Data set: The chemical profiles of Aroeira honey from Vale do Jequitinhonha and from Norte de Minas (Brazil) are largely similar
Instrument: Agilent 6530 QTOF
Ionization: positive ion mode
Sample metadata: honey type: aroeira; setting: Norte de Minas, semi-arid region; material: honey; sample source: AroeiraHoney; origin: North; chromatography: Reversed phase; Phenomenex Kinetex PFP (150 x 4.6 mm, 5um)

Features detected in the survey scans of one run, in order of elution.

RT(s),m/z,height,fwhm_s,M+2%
599,327.139,1.8e3,8,-
599,353.300,1.4e3,3,-
599,159.066,1.4e3,3,-
599,384.158,1.2e3,4,-
600,265.023,1.8e3,19,-
600,391.160,1.7e3,3,-
600,150.117,1.7e3,4,-
600,223.094,1.1e3,6,-
600,309.124,3.2e3,6,-
600,393.297,2.1e3,4,-
600,382.147,1.7e3,12,-
600,132.045,1.6e3,11,-
600,349.184,1.2e3,17,-
601,116.932,1.6e3,6,-
601,441.801,1.2e3,21,-
601,439.156,1.1e3,5,-
601,134.942,1.1e3,6,-
602,315.150,2.1e3,7,-
602,333.149,2.1e3,9,-
602,273.097,1.2e3,8,-
602,281.168,1.8e3,5,-
603,347.084,2.8e3,33,-
603,373.039,2.2e3,5,-
603,119.088,1.2e3,5,-
603,272.165,1.1e3,3,-
604,150.027,4.5e3,6,-
604,121.029,3.0e3,4,-
604,179.071,2.4e3,6,-
604,387.162,2.1e3,4,-
604,450.250,1.7e3,8,-
604,303.146,1.5e3,16,-
604,349.179,1.2e3,5,-
604,315.154,2.4e3,6,-
604,121.099,1.6e3,4,-
604,135.082,1.4e3,13,-
604,294.170,1.1e3,5,-
605,363.201,2.8e3,4,-
605,217.075,2.2e3,5,-
605,326.130,1.5e3,20,-
605,313.177,1.3e3,15,-
605,367.130,1.3e3,4,-
605,533.222,3.5e3,4,-
605,335.105,1.7e3,4,-
605,209.116,1.6e3,5,-
605,201.121,1.6e3,4,-
605,571.199,1.3e3,5,-
605,216.127,1.3e3,9,-
605,146.061,1.1e3,10,-
606,293.129,4.2e3,4,-
606,194.081,2.4e3,4,-
606,271.086,2.2e3,4,-
606,175.087,2.1e3,5,-
606,362.198,2.0e3,5,-
606,362.118,1.5e3,6,-
606,231.078,1.3e3,4,-
606,110.070,1.1e3,15,-
606,383.099,2.6e3,3,-
606,943.994,2.0e3,7,-
606,150.092,1.8e3,4,-
606,133.065,1.6e3,5,-
606,231.081,1.1e3,7,-
606,423.085,1.1e3,4,-
607,367.078,3.3e3,7,-
607,300.124,3.3e3,4,-
607,144.102,1.3e3,25,-
607,283.110,1.1e3,3,-
607,217.107,1.8e3,24,-
607,136.077,1.4e3,6,-
607,254.118,1.4e3,4,-
608,311.114,3.5e3,6,-
608,262.181,2.2e3,5,-
608,476.309,1.9e3,5,-
608,385.138,1.2e3,6,-
608,459.280,1.6e3,4,-
608,327.145,1.2e3,5,-
609,333.186,2.3e3,14,-
609,341.267,1.5e3,35,-
609,310.099,1.4e3,12,-
609,924.020,1.1e3,10,-
610,343.137,4.4e3,5,-
610,331.137,4.6e3,6,-
610,227.111,3.0e3,7,-
610,353.304,1.3e3,19,-
610,251.128,1.2e3,5,-
611,109.073,1.8e3,19,-
611,309.160,1.6e3,6,-
611,469.150,1.5e3,3,-
611,126.968,1.2e3,12,-
611,242.153,1.1e3,7,-
611,335.101,1.9e3,7,-
611,137.061,1.9e3,6,-
611,273.133,1.4e3,8,-
611,134.061,1.2e3,5,-
611,425.215,1.1e3,6,-
612,371.168,4.1e3,8,-
612,211.030,2.8e3,5,-
612,180.101,1.4e3,4,-
612,195.055,1.4e3,4,-
612,244.170,1.4e3,5,-
612,233.078,1.1e3,9,-
612,495.243,1.9e3,4,-
612,279.159,1.7e3,20,-
612,159.011,1.5e3,5,-
612,114.067,1.4e3,4,-
612,259.152,1.3e3,16,-
612,441.804,1.3e3,13,-
612,205.017,1.1e3,9,-
613,230.176,3.3e3,4,-
613,414.270,2.3e3,54,-
613,184.171,2.1e3,4,-
613,128.952,1.6e3,19,-
613,152.903,1.6e3,13,-
613,305.158,1.4e3,14,-
613,215.130,1.1e3,7,-
613,111.088,1.1e3,11,-
613,122.130,1.1e3,5,-
614,549.215,4.4e3,33,13
614,373.148,3.2e3,5,-
614,234.149,1.5e3,31,-
614,209.154,1.4e3,4,-
614,233.136,1.2e3,6,-
614,237.112,1.2e3,5,-
614,351.099,3.0e3,11,-
614,297.131,1.2e3,6,-
614,452.264,1.2e3,7,-
614,327.139,1.1e3,13,-
614,267.159,1.1e3,3,-
615,441.155,1.7e3,7,-
615,114.065,1.2e3,16,-
615,269.130,2.4e3,4,-
615,265.024,1.3e3,9,-
616,211.131,3.1e3,4,-
616,324.125,3.1e3,5,-
616,116.976,1.7e3,14,-
616,150.129,1.5e3,3,-
616,589.246,1.4e3,4,-
616,223.097,1.2e3,4,-
616,367.172,1.1e3,14,-
617,351.140,2.5e3,4,-
617,135.045,2.4e3,10,-
617,795.378,2.4e3,3,-
617,158.060,2.0e3,5,-
617,150.113,1.8e3,7,-
617,151.112,1.6e3,8,-
617,418.245,1.6e3,5,-
617,345.152,1.4e3,6,-
617,307.112,1.3e3,18,-
617,165.091,1.2e3,18,-
617,123.081,4.5e3,4,-
617,172.039,4.4e3,4,-
617,225.147,1.3e3,5,-
617,213.078,1.2e3,4,-
618,247.131,4.7e3,4,-
618,149.096,2.8e3,7,-
618,165.127,1.7e3,6,-
618,265.027,1.5e3,3,-
618,416.248,1.4e3,4,-
618,189.127,2.2e3,4,-
618,135.117,1.2e3,20,-
618,399.222,1.2e3,3,-
618,350.104,1.1e3,5,-
619,304.192,3.2e3,5,-
619,260.129,2.0e3,5,-
619,273.129,1.3e3,12,-
619,226.098,3.6e3,3,-
620,194.118,1.2e3,4,-
620,367.130,2.0e3,3,-
620,223.064,1.1e3,20,-
620,227.109,1.1e3,4,-
621,306.207,4.4e3,4,-
621,281.165,1.7e3,5,-
621,289.125,1.3e3,10,-
621,305.157,1.4e3,18,-
621,281.169,1.3e3,5,-
621,183.102,1.1e3,7,-
622,343.173,2.5e3,4,-
622,382.149,1.9e3,50,-
622,531.205,1.7e3,5,-
622,395.158,1.3e3,3,-
622,250.087,1.1e3,9,-
622,153.139,1.1e3,14,-
622,213.103,3.5e3,5,-
622,195.092,3.4e3,4,-
622,533.221,2.8e3,5,-
622,347.121,2.5e3,21,-
622,119.086,2.0e3,12,-
622,197.049,1.8e3,3,-
622,257.070,1.8e3,4,-
622,265.025,1.6e3,26,-
622,263.086,1.5e3,5,-
622,435.185,1.3e3,4,-
622,311.138,1.1e3,4,-
623,425.178,3.2e3,13,-
623,150.118,1.6e3,5,-
623,283.109,1.3e3,5,-
623,341.268,1.2e3,16,-
623,137.097,3.7e3,6,-
624,123.099,4.1e3,43,-
624,181.123,1.7e3,4,-
624,151.112,1.5e3,7,-
624,117.070,1.2e3,13,-
624,225.149,1.4e3,5,-
624,139.114,1.2e3,11,-
624,325.273,1.2e3,15,-
624,145.099,1.1e3,3,-
624,227.114,1.1e3,4,-
625,120.082,3.3e3,10,-
625,377.124,1.2e3,8,-
625,284.223,4.4e3,5,-
625,149.097,2.9e3,7,-
625,121.101,2.6e3,6,-
625,241.143,1.9e3,6,-
625,279.161,1.3e3,8,-
625,208.142,1.3e3,7,-
625,111.009,1.1e3,4,-
626,261.126,2.0e3,6,-
626,235.027,2.2e3,7,-
626,315.154,2.2e3,19,-
626,520.333,1.4e3,5,-
626,503.305,1.4e3,4,-
626,227.123,1.3e3,2,-
627,124.991,2.3e3,4,-
627,351.171,2.1e3,4,-
627,309.127,2.0e3,6,-
627,211.006,1.7e3,4,-
627,285.224,1.4e3,5,-
627,133.101,1.2e3,6,-
627,216.981,1.1e3,7,-
627,295.166,1.1e3,5,-
627,425.214,1.1e3,13,-
627,195.034,3.4e3,7,-
627,189.128,2.7e3,7,-
627,219.060,2.4e3,4,-
627,229.017,2.2e3,3,-
627,315.158,2.0e3,14,-
627,132.102,1.6e3,4,-
627,137.963,1.6e3,5,-
627,150.128,1.5e3,7,-
627,328.144,1.5e3,3,-
627,407.223,1.2e3,4,-
627,139.075,1.1e3,7,-
628,373.148,3.2e3,7,-
628,197.070,2.9e3,6,-
628,343.173,2.6e3,4,-
628,183.096,2.3e3,4,-
628,139.008,1.7e3,6,-
628,388.132,1.7e3,22,-
628,150.113,1.5e3,7,-
628,167.062,1.4e3,5,-
628,393.109,1.4e3,4,-
628,535.236,1.2e3,12,-
628,225.111,1.2e3,12,-
628,371.158,2.7e3,8,-
628,179.062,1.8e3,4,-
628,138.091,1.6e3,11,-
628,213.073,1.3e3,3,-
628,311.023,1.2e3,6,-
628,312.168,1.2e3,6,-
628,441.802,1.1e3,21,-
629,287.109,1.8e3,9,-
629,313.175,1.2e3,9,-
629,125.096,1.2e3,32,-
629,123.117,3.1e3,7,-
630,345.154,2.2e3,4,-
630,410.186,2.2e3,6,-
630,539.268,1.4e3,4,-
630,213.108,1.2e3,4,-
630,273.182,1.6e3,11,-
630,405.117,1.1e3,5,-
630,213.111,1.1e3,5,-
631,383.136,4.6e3,4,-
631,183.093,2.6e3,7,-
631,303.177,1.6e3,16,-
631,259.149,1.2e3,5,-
631,349.184,1.1e3,7,-
631,200.060,2.2e3,11,-
631,377.215,1.4e3,6,-
632,308.223,3.5e3,4,-
632,517.226,2.9e3,4,-
632,279.121,1.8e3,5,-
632,209.152,1.7e3,4,-
632,429.244,1.2e3,4,-
632,355.129,1.1e3,5,-
632,167.036,1.7e3,8,-
632,124.991,1.2e3,9,-
633,197.050,3.0e3,6,-
633,503.189,2.5e3,4,-
633,217.074,1.4e3,4,-
633,151.114,1.2e3,6,-
633,116.932,1.2e3,10,-
633,104.107,1.1e3,16,-
633,181.074,1.1e3,11,-
633,311.106,1.5e3,7,-
633,401.119,1.4e3,7,-
634,199.065,1.8e3,9,-
634,128.952,1.5e3,8,-
634,411.195,1.4e3,5,-
634,477.202,4.2e3,6,-
634,179.143,3.2e3,27,-
634,345.152,2.2e3,4,-
634,217.108,2.0e3,15,-
635,111.044,1.7e3,8,-
635,249.147,1.6e3,6,-
635,279.160,1.6e3,11,-
635,239.124,1.1e3,5,-
635,133.101,1.1e3,11,-
635,401.158,3.9e3,4,-
635,209.116,2.8e3,9,-
635,173.081,2.2e3,6,-
635,307.116,1.9e3,6,-
635,244.942,1.9e3,29,-
635,205.123,1.2e3,4,-
635,155.071,1.1e3,5,-
636,139.112,2.0e3,5,-
636,167.108,1.9e3,6,-
636,123.081,1.8e3,8,-
636,126.948,1.1e3,28,-
636,223.133,3.3e3,6,-
637,251.124,1.8e3,4,-
637,251.025,1.8e3,5,-
637,460.273,1.5e3,3,-
637,277.105,1.2e3,4,-
638,205.017,1.8e3,5,-
638,245.076,1.7e3,7,-
638,339.135,1.7e3,5,-
638,273.185,1.2e3,5,-
638,149.058,4.6e3,6,-
638,309.128,3.6e3,6,-
638,121.029,2.5e3,6,-
638,150.127,1.5e3,4,-
638,475.324,1.3e3,4,-
638,167.069,1.1e3,2,-
639,517.226,2.3e3,4,-
639,155.107,1.6e3,6,-
639,305.155,1.5e3,10,-
639,181.122,1.4e3,5,-
639,407.133,1.7e3,12,-
639,151.111,1.3e3,10,-
639,388.135,1.2e3,3,-
639,409.175,1.1e3,4,-
640,267.113,1.9e3,6,-
640,330.176,1.2e3,5,-
640,308.223,1.2e3,6,-
640,446.797,1.2e3,18,-
640,417.081,1.1e3,6,-
640,327.144,4.3e3,6,-
640,363.116,1.2e3,9,-
641,455.183,2.1e3,6,-
641,179.070,1.8e3,8,-
641,548.203,1.3e3,7,-
642,261.126,2.5e3,13,-
642,564.359,1.7e3,3,-
642,134.071,1.4e3,4,-
642,379.097,1.3e3,3,-
642,255.084,1.3e3,5,-
642,313.176,1.2e3,9,-
642,364.162,1.2e3,4,-
642,389.180,1.2e3,4,-
642,383.125,2.8e3,5,-
642,279.120,1.3e3,13,-
642,123.117,1.3e3,10,-
643,281.034,3.2e3,4,-
643,219.059,2.6e3,5,-
643,223.006,2.3e3,5,-
643,457.205,1.4e3,4,-
643,333.003,1.4e3,5,-
643,533.218,1.4e3,13,-
643,265.060,1.4e3,4,-
643,119.050,1.3e3,3,-
643,127.074,1.3e3,34,-
643,243.942,1.3e3,34,-
643,318.160,1.1e3,8,-
643,369.152,4.6e3,6,-
643,207.032,3.8e3,5,-
643,151.075,2.3e3,6,-
643,109.072,2.3e3,15,-
643,425.179,2.3e3,14,-
643,105.070,2.3e3,19,-
643,150.128,1.9e3,8,-
643,431.099,1.5e3,3,-
643,133.103,1.1e3,4,-
644,133.065,3.8e3,5,-
644,109.066,2.9e3,6,-
644,943.992,2.1e3,7,-
644,439.157,1.2e3,4,-
644,241.105,4.4e3,4,-
644,169.054,1.5e3,5,-
644,124.991,1.4e3,15,-
644,148.077,1.3e3,4,-
644,110.071,1.2e3,32,-
645,165.055,3.1e3,9,-
645,116.071,1.3e3,9,-
645,189.068,1.1e3,4,-
645,311.144,1.3e3,11,-
645,285.124,1.3e3,10,-
645,211.027,1.2e3,10,-
645,346.162,1.1e3,4,-
646,186.149,1.3e3,21,-
646,547.200,3.9e3,23,-
646,531.205,3.2e3,6,-
